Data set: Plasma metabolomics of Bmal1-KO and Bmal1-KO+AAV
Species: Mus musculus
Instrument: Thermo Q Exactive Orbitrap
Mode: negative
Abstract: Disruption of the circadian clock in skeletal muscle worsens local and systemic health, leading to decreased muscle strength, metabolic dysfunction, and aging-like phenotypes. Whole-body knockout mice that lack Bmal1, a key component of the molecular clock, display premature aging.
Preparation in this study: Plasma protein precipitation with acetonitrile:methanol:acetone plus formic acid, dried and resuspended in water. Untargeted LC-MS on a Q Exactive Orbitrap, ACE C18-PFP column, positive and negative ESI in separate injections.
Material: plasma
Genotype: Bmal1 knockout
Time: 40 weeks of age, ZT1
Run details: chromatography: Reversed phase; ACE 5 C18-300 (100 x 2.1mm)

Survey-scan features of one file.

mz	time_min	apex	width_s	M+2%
248.005	6.11	8.6e4	4	11
324.072	6.11	5.5e5	3	3
180.973	6.11	2.8e5	151	-
202.033	6.16	2.0e5	7	-
215.103	6.16	1.3e5	4	-
229.069	6.17	2.9e5	7	-
375.140	6.17	1.8e5	2	-
208.064	6.17	2.5e5	3	-
253.030	6.18	4.8e5	6	-
276.110	6.18	2.4e5	2	-
351.119	6.18	9.0e4	3	-
175.014	6.18	3.7e5	5	-
317.171	6.19	6.0e5	2	3
71.049	6.19	4.3e5	3	-
199.108	6.19	3.8e5	3	-
397.145	6.19	1.3e5	3	-
247.013	6.19	2.9e5	4	-
325.087	6.19	2.0e5	3	-
177.011	6.19	1.3e5	5	-
218.996	6.19	1.1e5	4	-
216.980	6.19	9.5e4	4	-
321.017	6.19	8.9e4	6	-
235.085	6.20	2.0e5	3	29
87.045	6.20	1.5e5	4	-
328.045	6.22	7.1e5	2	2
176.038	6.22	4.8e5	3	-
128.035	6.23	1.7e5	4	-
188.092	6.24	1.0e5	3	-
157.012	6.26	3.1e5	4	-
248.960	6.26	1.6e5	4	-
304.116	6.27	1.9e5	1	-
276.085	6.27	1.4e5	1	-
249.049	6.28	2.2e5	6	-
131.035	6.28	6.6e5	3	-
218.013	6.28	9.3e4	3	-
277.086	6.29	1.1e5	3	-
171.065	6.29	1.4e5	3	-
162.023	6.29	1.2e5	2	-
168.066	6.29	1.1e5	2	-
181.036	6.29	3.5e5	2	-
